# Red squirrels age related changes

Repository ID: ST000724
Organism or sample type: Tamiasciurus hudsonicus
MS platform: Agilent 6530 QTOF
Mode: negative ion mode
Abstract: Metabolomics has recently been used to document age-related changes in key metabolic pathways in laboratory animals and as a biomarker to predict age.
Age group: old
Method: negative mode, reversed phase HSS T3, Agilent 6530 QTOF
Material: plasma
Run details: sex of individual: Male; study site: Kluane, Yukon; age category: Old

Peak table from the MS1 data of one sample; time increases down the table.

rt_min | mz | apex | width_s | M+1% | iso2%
18.94 | 637.356 | 3.4e3 | 10 | - | -
18.95 | 213.150 | 7.3e3 | 5 | 19 | -
18.95 | 119.908 | 2.0e3 | 79 | - | -
18.98 | 331.247 | 3.4e3 | 6 | - | -
18.98 | 636.333 | 2.5e3 | 4 | - | -
18.99 | 255.160 | 1.2e4 | 5 | 18 | -
18.99 | 211.170 | 6.5e3 | 5 | 15 | -
18.99 | 646.342 | 2.7e3 | 6 | 45 | -
19.00 | 659.328 | 2.1e3 | 7 | 44 | 22
19.02 | 315.217 | 6.2e3 | 5 | 19 | -
19.02 | 475.285 | 1.9e3 | 5 | - | -
19.02 | 967.004 | 1.8e3 | 116 | 20 | -
19.03 | 266.105 | 2.1e3 | 5 | - | -
19.03 | 132.868 | 1.8e3 | 49 | - | -
19.03 | 266.102 | 2.1e3 | 7 | - | -
19.05 | 639.372 | 8.2e3 | 5 | 46 | 14
19.06 | 351.252 | 4.1e3 | 3 | 31 | -
19.07 | 531.309 | 9.7e3 | 5 | 35 | 38
19.07 | 627.288 | 3.2e3 | 5 | - | -
19.07 | 609.351 | 3.1e3 | 5 | 38 | -
19.09 | 413.218 | 6.9e3 | 5 | 30 | -
19.13 | 400.206 | 2.6e3 | 6 | 31 | -
19.14 | 628.312 | 4.3e3 | 4 | 39 | 14
19.15 | 495.259 | 4.8e3 | 10 | 42 | -
19.15 | 134.893 | 2.9e3 | 22 | - | -
19.15 | 433.244 | 2.5e3 | 5 | - | -
19.16 | 269.838 | 1.8e3 | 13 | - | -
19.16 | 242.949 | 1.7e3 | 11 | - | -
19.17 | 509.274 | 5.1e3 | 6 | 34 | -
19.18 | 164.926 | 2.0e3 | 77 | - | -
19.19 | 395.208 | 7.0e3 | 6 | 25 | 9
19.20 | 625.355 | 4.0e3 | 8 | 41 | -
19.20 | 335.222 | 3.6e3 | 5 | 22 | -
19.21 | 610.267 | 1.2e4 | 5 | 37 | 10
19.21 | 452.302 | 3.1e3 | 5 | - | -
19.21 | 387.286 | 2.8e3 | 5 | 26 | -
19.23 | 343.248 | 2.3e3 | 14 | - | -
19.23 | 288.620 | 3.0e3 | 130 | 34 | -
19.23 | 134.890 | 2.4e3 | 6 | - | -
19.25 | 493.245 | 1.1e4 | 6 | 32 | -
19.25 | 679.294 | 2.4e3 | 8 | 36 | -
19.26 | 351.215 | 5.4e3 | 6 | 22 | -
19.27 | 313.237 | 3.5e3 | 10 | - | -
19.28 | 411.204 | 2.1e3 | 7 | - | -
19.28 | 651.343 | 1.9e3 | 8 | 50 | -
19.28 | 239.067 | 2.7e3 | 5 | 19 | -
19.28 | 651.337 | 2.2e3 | 5 | 42 | -
19.28 | 439.195 | 2.0e3 | 5 | - | -
19.28 | 475.305 | 1.8e3 | 5 | - | -
19.30 | 333.206 | 1.9e3 | 7 | 24 | -
19.31 | 134.893 | 2.4e3 | 14 | - | -
19.32 | 209.117 | 1.9e3 | 5 | - | -
19.32 | 363.220 | 1.8e3 | 5 | - | -
19.32 | 269.175 | 1.7e3 | 6 | - | -
19.33 | 527.286 | 3.4e3 | 5 | 35 | -
19.34 | 180.973 | 2.7e3 | 106 | - | -
19.35 | 257.176 | 1.2e4 | 5 | 17 | 3
19.35 | 497.275 | 2.7e3 | 7 | - | -
19.35 | 279.158 | 2.0e3 | 7 | - | -
19.36 | 335.222 | 3.2e3 | 5 | 24 | -
19.36 | 258.177 | 1.7e3 | 4 | - | -
19.38 | 445.245 | 3.5e3 | 7 | 32 | -
19.38 | 484.289 | 6.6e3 | 6 | 26 | -
19.39 | 452.278 | 5.6e3 | 5 | 29 | 42
19.39 | 474.260 | 4.6e3 | 5 | 27 | 37
19.39 | 541.169 | 2.7e3 | 5 | 42 | 72
19.39 | 469.244 | 2.1e3 | 7 | - | -
19.40 | 505.194 | 2.3e3 | 7 | 49 | -
19.40 | 516.228 | 1.9e3 | 5 | 47 | 24
19.41 | 477.250 | 2.2e3 | 6 | 25 | -
19.41 | 307.191 | 1.8e3 | 5 | 28 | -
19.42 | 437.218 | 3.6e3 | 6 | 27 | -
19.43 | 465.321 | 3.1e3 | 5 | 35 | -
19.43 | 663.362 | 1.9e3 | 5 | 45 | -
19.43 | 241.180 | 1.1e4 | 5 | 13 | -
19.43 | 597.328 | 2.1e3 | 5 | 37 | -
19.43 | 467.194 | 1.7e3 | 8 | 36 | -
19.46 | 551.324 | 9.9e3 | 5 | 36 | 12
19.46 | 387.182 | 9.1e3 | 6 | 25 | 7
19.46 | 541.296 | 4.6e3 | 4 | 33 | -
19.47 | 299.222 | 4.3e3 | 5 | 16 | -
19.47 | 315.195 | 2.3e3 | 6 | - | -
19.51 | 628.317 | 3.5e3 | 5 | 40 | -
19.51 | 405.264 | 3.0e3 | 5 | 33 | -
19.53 | 102.956 | 2.0e3 | 91 | - | -
19.53 | 627.373 | 3.7e3 | 5 | - | -
19.53 | 134.890 | 2.6e3 | 6 | - | -
19.55 | 708.304 | 5.3e3 | 5 | 43 | -
19.56 | 625.360 | 7.6e3 | 6 | 40 | -
19.57 | 556.326 | 8.4e3 | 5 | 30 | 8
19.58 | 498.290 | 3.7e3 | 13 | - | -
19.58 | 525.273 | 2.3e3 | 4 | 31 | -
19.58 | 813.392 | 2.0e3 | 8 | 47 | -
19.58 | 387.198 | 1.9e3 | 3 | - | -
19.59 | 637.359 | 8.9e3 | 5 | 40 | 13
19.59 | 406.194 | 2.9e3 | 8 | 46 | -
19.59 | 297.207 | 2.4e3 | 5 | - | -
19.61 | 174.955 | 6.7e3 | 106 | - | -
19.61 | 551.322 | 4.0e3 | 5 | 37 | -
19.61 | 521.240 | 3.3e3 | 5 | 26 | -
19.62 | 315.254 | 8.1e3 | 5 | 24 | -
19.62 | 301.202 | 2.9e3 | 5 | - | -
19.63 | 509.274 | 2.8e3 | 7 | 33 | -
19.63 | 580.325 | 3.5e3 | 5 | 32 | -
19.64 | 241.181 | 2.5e3 | 10 | 24 | -
19.67 | 507.264 | 4.2e3 | 4 | 26 | -
19.67 | 412.206 | 4.1e3 | 5 | 32 | -
19.68 | 657.314 | 6.7e3 | 8 | 39 | 13
19.68 | 995.658 | 3.0e3 | 4 | 67 | 47
19.68 | 611.373 | 2.5e3 | 6 | 44 | -
19.68 | 996.661 | 1.8e3 | 4 | 77 | 49
19.70 | 791.568 | 4.5e3 | 4 | 59 | -
19.70 | 394.145 | 2.1e3 | 5 | - | -
19.71 | 369.181 | 5.2e3 | 5 | 22 | -
19.71 | 447.196 | 2.5e3 | 5 | 20 | -
19.71 | 371.186 | 2.0e3 | 2 | - | -
19.71 | 437.093 | 2.0e3 | 5 | - | -
19.71 | 645.433 | 2.0e3 | 4 | 46 | -
19.71 | 365.231 | 1.7e3 | 8 | - | -
19.72 | 379.211 | 1.2e4 | 5 | 20 | -
19.72 | 400.111 | 4.4e3 | 5 | 36 | 34
19.72 | 349.199 | 4.2e3 | 5 | - | -
19.72 | 436.089 | 3.9e3 | 5 | - | -
19.72 | 309.206 | 3.5e3 | 13 | 23 | -
19.73 | 359.208 | 2.9e3 | 6 | - | -
19.73 | 438.088 | 2.6e3 | 5 | - | -
19.73 | 396.209 | 1.9e3 | 4 | 31 | -
19.74 | 604.328 | 2.2e3 | 5 | 49 | -
19.76 | 531.297 | 3.2e3 | 4 | 39 | 15
19.76 | 521.270 | 2.4e3 | 5 | 35 | -
19.78 | 523.327 | 4.4e3 | 4 | 36 | -
19.78 | 443.191 | 2.3e3 | 8 | - | -
19.78 | 243.196 | 7.3e3 | 5 | 20 | -
19.78 | 315.249 | 2.1e3 | 6 | - | -
19.79 | 479.191 | 6.0e3 | 5 | 30 | -
19.80 | 287.222 | 5.0e3 | 5 | 17 | -
19.80 | 315.199 | 2.1e3 | 6 | 22 | -
19.81 | 175.023 | 4.6e3 | 18 | - | -
19.81 | 469.163 | 2.4e3 | 6 | 28 | 43
19.81 | 447.183 | 2.2e3 | 3 | - | -
19.82 | 505.245 | 3.6e3 | 5 | 36 | -
19.82 | 242.945 | 1.7e3 | 17 | - | -
19.83 | 313.238 | 9.1e3 | 5 | 20 | -
19.84 | 497.277 | 1.2e4 | 6 | 39 | -
19.85 | 237.150 | 7.6e3 | 5 | 20 | -
19.85 | 233.154 | 3.9e3 | 5 | 20 | -
19.85 | 305.139 | 1.8e3 | 4 | - | -
19.86 | 307.153 | 4.0e3 | 5 | 21 | -
19.86 | 347.218 | 3.8e3 | 5 | - | -
19.86 | 281.175 | 2.2e3 | 9 | 27 | -
19.86 | 297.125 | 1.8e3 | 5 | - | -
19.88 | 371.208 | 5.4e3 | 5 | 25 | -
19.88 | 387.204 | 3.0e3 | 8 | 20 | -
19.88 | 604.331 | 2.1e3 | 4 | - | -
19.89 | 639.374 | 2.7e3 | 6 | 38 | 19
19.90 | 493.249 | 2.4e3 | 5 | 37 | -
19.93 | 527.287 | 4.7e3 | 4 | 39 | 12
19.95 | 267.196 | 2.9e3 | 5 | 25 | -
19.95 | 312.067 | 2.0e3 | 5 | - | -
19.95 | 941.511 | 1.7e3 | 5 | 50 | -
19.96 | 183.139 | 4.8e3 | 4 | - | -
19.96 | 251.129 | 1.8e3 | 8 | - | -
19.97 | 277.180 | 8.8e3 | 4 | 18 | -
19.97 | 359.207 | 3.2e3 | 4 | - | -
19.97 | 689.350 | 2.2e3 | 5 | 52 | -
19.97 | 433.258 | 1.9e3 | 4 | - | -
19.98 | 637.359 | 3.2e3 | 6 | - | -
19.98 | 229.180 | 3.1e3 | 4 | 23 | -
19.98 | 580.326 | 2.1e3 | 5 | 38 | -
19.99 | 483.243 | 7.5e3 | 18 | 35 | 16
20.00 | 663.483 | 3.6e3 | 4 | 40 | -
20.02 | 827.552 | 7.0e3 | 4 | 52 | 20
20.02 | 604.203 | 4.1e3 | 6 | 41 | 78
20.02 | 415.198 | 3.6e3 | 5 | - | -
20.02 | 651.484 | 3.3e3 | 4 | 43 | -
20.02 | 315.254 | 2.3e3 | 6 | 24 | -
20.03 | 542.333 | 2.4e3 | 7 | - | -
20.03 | 624.261 | 2.1e3 | 5 | 65 | -
20.03 | 721.526 | 2.0e3 | 4 | 52 | -
20.03 | 640.180 | 1.8e3 | 6 | 42 | 106
20.03 | 611.291 | 2.9e3 | 6 | - | -
20.03 | 479.266 | 1.7e3 | 10 | 45 | -
20.04 | 241.180 | 4.0e3 | 6 | 24 | -
20.04 | 414.222 | 2.0e3 | 5 | - | -
20.05 | 611.374 | 2.1e3 | 7 | 39 | -
20.05 | 101.935 | 1.9e3 | 63 | - | -
20.06 | 585.231 | 2.1e3 | 3 | 30 | -
20.07 | 717.494 | 2.5e3 | 5 | 44 | 18
20.10 | 237.149 | 1.1e4 | 5 | 18 | -
20.11 | 571.331 | 2.8e3 | 14 | 39 | 19
20.11 | 305.137 | 2.6e3 | 5 | - | -
20.11 | 641.352 | 1.9e3 | 4 | 58 | -
20.13 | 309.207 | 1.1e4 | 5 | - | -
20.13 | 597.292 | 2.5e3 | 5 | 46 | -
20.14 | 430.317 | 5.6e3 | 5 | 26 | -
20.16 | 144.923 | 4.5e3 | 102 | - | -
20.16 | 607.350 | 2.1e3 | 6 | - | -
20.16 | 205.840 | 1.8e3 | 17 | - | -
20.18 | 162.839 | 1.7e3 | 18 | - | -
20.18 | 619.348 | 3.9e3 | 5 | 42 | -
20.18 | 634.268 | 1.9e3 | 9 | - | -
20.20 | 566.277 | 9.2e3 | 11 | 34 | 12
20.20 | 257.176 | 2.0e3 | 5 | - | -
20.21 | 160.841 | 1.8e3 | 20 | - | -
20.22 | 277.145 | 5.0e3 | 5 | 23 | -
20.22 | 556.250 | 2.8e3 | 12 | - | -
20.23 | 310.210 | 2.2e3 | 6 | - | -
20.23 | 427.261 | 2.4e3 | 5 | 23 | 37
20.23 | 459.271 | 1.9e3 | 11 | 32 | -
20.24 | 239.165 | 8.5e3 | 4 | 12 | -
20.24 | 269.176 | 4.1e3 | 5 | 21 | -
20.24 | 347.199 | 2.2e3 | 6 | - | -
20.24 | 495.326 | 1.7e3 | 3 | - | -
20.25 | 764.379 | 4.5e3 | 5 | 44 | 21
20.25 | 307.153 | 2.3e3 | 5 | - | -
20.25 | 225.186 | 1.7e3 | 6 | 19 | -
20.26 | 567.287 | 2.6e3 | 4 | - | -
20.26 | 607.350 | 1.9e3 | 17 | 54 | -
20.27 | 493.250 | 2.4e3 | 3 | - | -
20.28 | 134.893 | 3.3e3 | 96 | - | -
20.28 | 551.322 | 2.6e3 | 7 | 44 | -
20.28 | 297.206 | 2.3e3 | 5 | - | -
20.28 | 471.259 | 8.5e3 | 5 | 29 | -
20.28 | 541.294 | 2.2e3 | 6 | 31 | 41
20.28 | 581.332 | 1.7e3 | 6 | 35 | -
20.30 | 617.332 | 2.8e3 | 5 | 40 | -
20.31 | 267.196 | 9.3e3 | 8 | 20 | -
20.31 | 175.023 | 2.5e3 | 16 | - | -
20.32 | 379.247 | 4.3e3 | 4 | 31 | -
20.33 | 215.165 | 8.0e3 | 5 | 20 | -
20.33 | 495.263 | 3.3e3 | 7 | - | -
20.33 | 637.359 | 3.2e3 | 7 | 42 | -
20.33 | 437.291 | 2.5e3 | 4 | 28 | -
20.33 | 421.182 | 1.7e3 | 4 | 29 | 47
20.33 | 519.260 | 2.1e3 | 6 | 37 | -
20.34 | 490.273 | 4.0e3 | 5 | - | -
20.34 | 454.295 | 3.8e3 | 7 | 38 | -
20.34 | 492.270 | 1.8e3 | 5 | - | -
20.35 | 283.191 | 3.5e3 | 5 | 19 | -
20.35 | 466.258 | 2.7e3 | 7 | 37 | -
20.36 | 440.104 | 2.5e3 | 7 | - | -
20.38 | 447.260 | 5.4e3 | 5 | - | -
20.38 | 357.203 | 2.5e3 | 7 | - | -
20.38 | 679.372 | 2.3e3 | 10 | - | -
20.38 | 680.391 | 2.2e3 | 5 | 55 | -
20.38 | 403.134 | 1.8e3 | 6 | - | -
20.38 | 397.222 | 7.1e3 | 5 | 25 | -
20.38 | 371.198 | 7.0e3 | 6 | 22 | 39
20.38 | 649.466 | 5.8e3 | 4 | 50 | 27
20.38 | 377.226 | 2.3e3 | 3 | - | -
20.39 | 195.138 | 2.3e3 | 4 | 23 | -
20.39 | 396.162 | 1.9e3 | 6 | - | -
20.39 | 407.279 | 1.7e3 | 6 | - | -
20.40 | 678.371 | 4.2e3 | 10 | - | -
20.40 | 402.127 | 3.9e3 | 7 | - | -
20.40 | 721.453 | 3.6e3 | 4 | 52 | 24
20.40 | 665.390 | 3.5e3 | 5 | 42 | -
20.40 | 449.212 | 3.3e3 | 7 | 27 | -
20.40 | 485.149 | 2.8e3 | 5 | - | -
20.40 | 438.105 | 2.6e3 | 7 | - | -
20.40 | 439.112 | 2.2e3 | 7 | - | -
20.41 | 771.454 | 8.1e3 | 4 | 47 | 14
20.41 | 443.188 | 5.0e3 | 6 | 25 | -
20.41 | 389.269 | 2.0e3 | 6 | - | -
20.42 | 453.210 | 9.7e3 | 5 | 23 | 7
20.42 | 609.364 | 4.7e3 | 17 | 48 | -
20.42 | 421.201 | 4.7e3 | 5 | 24 | 34
20.43 | 521.203 | 1.8e3 | 5 | 32 | -
20.43 | 271.191 | 7.8e3 | 5 | 17 | -
20.44 | 221.154 | 6.4e3 | 5 | 22 | -
20.44 | 307.190 | 3.1e3 | 3 | - | -
20.45 | 481.281 | 7.9e3 | 6 | 37 | -
20.49 | 379.245 | 2.2e3 | 5 | - | -
20.49 | 831.414 | 1.8e3 | 5 | 49 | 26
20.50 | 809.434 | 1.2e4 | 5 | 41 | 17
20.51 | 525.342 | 3.4e3 | 6 | 36 | -
20.51 | 511.282 | 3.3e3 | 5 | 34 | 34
20.51 | 543.294 | 1.7e3 | 5 | 34 | -
20.52 | 267.196 | 2.1e3 | 9 | - | -
20.53 | 279.196 | 9.4e3 | 4 | 19 | -
20.53 | 485.259 | 6.8e3 | 19 | - | -
20.53 | 795.454 | 6.5e3 | 4 | 44 | 15
20.53 | 433.199 | 4.9e3 | 5 | - | -
20.53 | 680.307 | 3.7e3 | 5 | 48 | 21
20.53 | 533.201 | 2.8e3 | 4 | 31 | -
20.53 | 817.435 | 2.1e3 | 4 | 49 | -
20.53 | 435.199 | 2.0e3 | 5 | - | -
20.53 | 455.183 | 4.2e3 | 6 | 32 | 49
20.53 | 497.148 | 2.0e3 | 5 | 34 | -
20.53 | 527.181 | 2.0e3 | 4 | - | -
20.53 | 370.202 | 1.8e3 | 5 | - | -
20.53 | 581.330 | 1.8e3 | 7 | - | -
20.55 | 596.287 | 7.4e3 | 5 | 38 | 11
20.56 | 627.374 | 2.4e3 | 6 | 50 | -
20.58 | 486.262 | 2.5e3 | 17 | - | -
20.58 | 604.326 | 3.4e3 | 5 | 37 | -
20.58 | 241.181 | 2.3e3 | 5 | - | -
20.58 | 453.285 | 1.9e3 | 3 | 43 | -
20.58 | 492.274 | 1.8e3 | 4 | - | -
20.59 | 407.280 | 5.8e3 | 4 | 27 | -
20.59 | 735.392 | 3.1e3 | 5 | 41 | -
20.59 | 481.280 | 1.7e3 | 9 | - | -
20.60 | 651.373 | 3.5e3 | 5 | 43 | 15
20.63 | 243.196 | 3.3e3 | 5 | - | -
20.65 | 426.136 | 3.8e3 | 5 | 33 | -
20.65 | 516.275 | 1.7e3 | 5 | - | -
20.67 | 309.207 | 5.3e3 | 10 | 20 | -
20.67 | 335.223 | 4.3e3 | 5 | 27 | -
20.68 | 501.288 | 2.1e3 | 5 | 31 | -
20.68 | 377.233 | 5.7e3 | 4 | 27 | -
20.68 | 427.262 | 2.2e3 | 5 | 31 | 47
20.69 | 507.262 | 2.7e3 | 3 | - | -
20.69 | 459.272 | 1.9e3 | 6 | 29 | -
20.70 | 369.264 | 2.3e3 | 5 | - | -
20.71 | 242.946 | 1.7e3 | 22 | - | -
20.73 | 509.275 | 2.8e3 | 6 | 38 | -
20.73 | 379.248 | 2.2e3 | 7 | 28 | -
20.74 | 102.955 | 1.7e3 | 41 | - | -
20.75 | 507.267 | 2.0e3 | 5 | 34 | -
20.76 | 535.364 | 4.5e3 | 5 | 34 | -
20.76 | 525.335 | 2.4e3 | 7 | 33 | 42
20.77 | 116.928 | 1.1e4 | 262 | - | -
20.78 | 255.196 | 2.3e3 | 5 | - | -
20.79 | 471.245 | 2.8e3 | 30 | 22 | -
20.79 | 441.212 | 2.2e3 | 6 | 25 | -
20.79 | 337.234 | 1.8e3 | 3 | - | -
20.81 | 293.211 | 1.0e4 | 5 | 22 | -
20.82 | 444.333 | 1.1e4 | 5 | 30 | -
20.82 | 307.191 | 2.0e3 | 4 | 18 | -
20.83 | 307.189 | 1.8e3 | 4 | - | -
20.84 | 257.212 | 7.0e3 | 5 | 17 | -
20.84 | 437.290 | 2.7e3 | 5 | 33 | -
20.84 | 345.099 | 2.0e3 | 5 | - | -
20.84 | 253.181 | 5.9e3 | 5 | 17 | -
20.86 | 269.212 | 8.8e3 | 9 | 21 | -
20.87 | 595.383 | 2.0e3 | 5 | 41 | -
20.87 | 635.343 | 1.9e3 | 6 | 37 | -
20.88 | 175.023 | 3.1e3 | 16 | - | -
20.88 | 383.240 | 1.9e3 | 5 | - | -
20.88 | 457.207 | 1.8e3 | 8 | - | -
20.89 | 365.233 | 5.8e3 | 4 | 30 | 14
20.89 | 351.229 | 2.8e3 | 4 | - | -
20.91 | 235.134 | 2.6e3 | 4 | 17 | -
20.92 | 621.364 | 4.9e3 | 6 | 44 | -
20.92 | 381.228 | 1.9e3 | 4 | 42 | -
20.93 | 619.346 | 2.1e3 | 7 | 41 | -
20.93 | 599.322 | 1.7e3 | 5 | 49 | -
20.94 | 493.281 | 9.8e3 | 7 | 29 | 9
20.94 | 379.240 | 1.7e3 | 5 | - | -
20.96 | 450.265 | 2.6e3 | 5 | 42 | 17
20.97 | 481.273 | 4.0e3 | 5 | 33 | 57
20.97 | 513.285 | 3.0e3 | 5 | 39 | -
20.97 | 329.231 | 1.7e3 | 5 | - | -
20.98 | 301.157 | 2.6e3 | 14 | - | -
21.00 | 361.234 | 1.8e3 | 2 | - | -
21.01 | 309.174 | 2.2e3 | 3 | 17 | -
21.01 | 525.334 | 1.8e3 | 4 | 38 | -
21.02 | 100.934 | 1.1e4 | 150 | - | -
21.02 | 313.237 | 6.8e3 | 7 | 19 | -
21.02 | 313.181 | 3.3e3 | 4 | 24 | -
21.02 | 470.210 | 2.0e3 | 4 | - | -
21.03 | 381.224 | 2.4e3 | 3 | - | -
21.04 | 355.214 | 1.9e3 | 6 | - | -
21.06 | 527.351 | 1.0e4 | 4 | 35 | 39
21.06 | 365.233 | 3.3e3 | 6 | - | -
21.06 | 131.944 | 2.5e3 | 39 | - | -
21.06 | 242.944 | 1.7e3 | 13 | - | -
21.08 | 523.328 | 5.2e3 | 5 | 34 | -
21.08 | 513.299 | 3.4e3 | 4 | 39 | 42
21.08 | 243.196 | 1.8e3 | 4 | - | -
21.09 | 509.277 | 4.8e3 | 4 | 29 | 18
21.09 | 573.436 | 3.3e3 | 5 | 35 | -
21.09 | 532.271 | 3.0e3 | 4 | 42 | -
21.09 | 429.212 | 1.8e3 | 3 | - | -
21.09 | 376.226 | 1.1e4 | 4 | - | -
21.09 | 913.477 | 3.6e3 | 4 | 47 | 21
21.10 | 473.275 | 7.9e3 | 4 | 25 | -
21.10 | 413.254 | 3.9e3 | 4 | 25 | -
21.10 | 401.232 | 2.5e3 | 3 | 42 | -
21.11 | 415.227 | 4.1e3 | 3 | - | -
21.11 | 265.149 | 2.3e3 | 4 | - | -
21.11 | 479.174 | 1.7e3 | 3 | - | -
21.12 | 596.323 | 4.5e3 | 3 | 38 | -
21.13 | 293.212 | 3.7e3 | 9 | 26 | -
21.16 | 871.841 | 1.8e3 | 5 | - | -
21.17 | 968.609 | 4.8e3 | 5 | - | -
21.17 | 968.936 | 3.8e3 | 5 | - | -
21.18 | 968.496 | 3.1e3 | 5 | 138 | -
21.18 | 968.388 | 2.0e3 | 4 | 248 | -
21.19 | 399.240 | 6.1e3 | 7 | 24 | -
21.20 | 571.420 | 2.5e3 | 5 | 30 | -
21.21 | 381.229 | 3.1e3 | 4 | 24 | -
21.22 | 610.305 | 4.1e3 | 3 | 43 | 16
21.22 | 250.144 | 3.8e3 | 4 | - | -
21.24 | 477.320 | 3.7e3 | 5 | - | -
21.25 | 379.250 | 9.0e3 | 4 | 24 | -
21.25 | 595.384 | 3.2e3 | 5 | 35 | -
21.25 | 397.259 | 2.2e3 | 4 | 29 | -
21.25 | 807.416 | 1.9e3 | 4 | 42 | 23
21.26 | 452.281 | 6.8e3 | 4 | 36 | 10
